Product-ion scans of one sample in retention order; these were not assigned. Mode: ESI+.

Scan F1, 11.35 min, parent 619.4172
strong (>30%): 619.4211
medium (5-30%): 123.0409 181.0824 195.0982 206.1147 349.1614 363.1757 439.3393 447.3037 461.3187 467.3702 489.3510
weak (<5%): 95.0846 123.1164 153.0512 165.0881 193.0820 254.7111 268.2231 307.1893 316.2831 321.2385 324.7560 425.3211 434.7853 541.4574 545.4528 559.4673

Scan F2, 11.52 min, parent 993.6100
strong (>30%): 993.6081
medium (5-30%): 313.2358 481.2769 535.3241 681.3818 735.4217
weak (<5%): 72.0460 108.0335 183.9269 200.1161 220.8349 221.2695 233.2715 420.7976 482.2784 500.4134 516.0547 536.3222 770.3301 834.6846 847.7680 858.2356 879.8865 881.4679 984.2240

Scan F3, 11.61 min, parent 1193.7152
strong (>30%): 1193.7124
medium (5-30%): 56.9048 66.0235 66.9257 72.9123 79.9529 83.0715 93.0981 145.1868 160.8194 196.1375 201.1119 208.0784 225.8157 286.2171 313.2365 321.2398 401.2152 444.8349 535.3187 583.7517 647.0261 681.3698 699.5490 735.4207 870.3604 881.4670

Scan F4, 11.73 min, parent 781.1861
strong (>30%): 781.1871
medium (5-30%): 55.9333 95.9611 96.1299 110.8577 118.0226 120.0709 213.9944 231.1025 248.7693 305.1772 313.1300 414.8328 556.1429 602.2791
weak (<5%): 51.0798 110.9291

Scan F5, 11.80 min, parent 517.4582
strong (>30%): 459.4162 517.4536
weak (<5%): 55.8966 66.0416 73.0925 79.0924 92.9406 94.0870 108.8504 131.1758 161.0942 194.0523 198.0746 248.2670 265.0629 265.8566 357.0428 391.2033 415.8770

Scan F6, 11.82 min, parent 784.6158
strong (>30%): 302.2435 306.1775 347.2288 363.2238 402.2707 455.3591 456.3163 526.3963 626.4832 642.4800
medium (5-30%): 193.0047 235.1402 319.2328 320.1921 325.1594 362.2397 390.2715 416.2844 442.3026 446.3344 470.3301 471.1919 486.3620 513.3885 528.4131 540.4114 554.4250 582.4515

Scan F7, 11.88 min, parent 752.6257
strong (>30%): 457.3754 471.3548 752.6252
weak (<5%): 132.9840 227.1999 299.9916 318.2406 458.3788 472.3571 474.6600 672.2016

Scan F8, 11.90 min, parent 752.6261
strong (>30%): 457.3742 471.3534 752.6241
medium (5-30%): 227.1998 318.2396 472.3562
weak (<5%): 458.3784

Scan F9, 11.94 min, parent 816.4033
strong (>30%): 654.5523
medium (5-30%): 375.2974 455.3592 656.5654

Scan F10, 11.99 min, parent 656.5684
strong (>30%): 656.5677
medium (5-30%): 375.2968 376.3004 457.3748 458.3783

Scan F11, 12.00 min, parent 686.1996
strong (>30%): 91.0569 167.0550 239.0943 359.0273 360.0279 361.0252
medium (5-30%): 114.0728 149.0446 169.0515 221.0837 223.0643 225.0424 226.0425 227.0215 227.0394 240.0957 241.0914 285.0083 299.0607 300.0622 301.0585 303.0192 355.0690 356.0693 357.0670 420.9913 429.0880 431.0850

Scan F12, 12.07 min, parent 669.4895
strong (>30%): 61.0322 72.0599 160.1768 283.2610 284.2655 286.0025 311.2937 312.2956 315.0237 344.2439 493.3891 641.4297

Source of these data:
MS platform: LTQ Orbitrap Elite
Sample: run type: standard; material: sea spray aerosol on filter
Study: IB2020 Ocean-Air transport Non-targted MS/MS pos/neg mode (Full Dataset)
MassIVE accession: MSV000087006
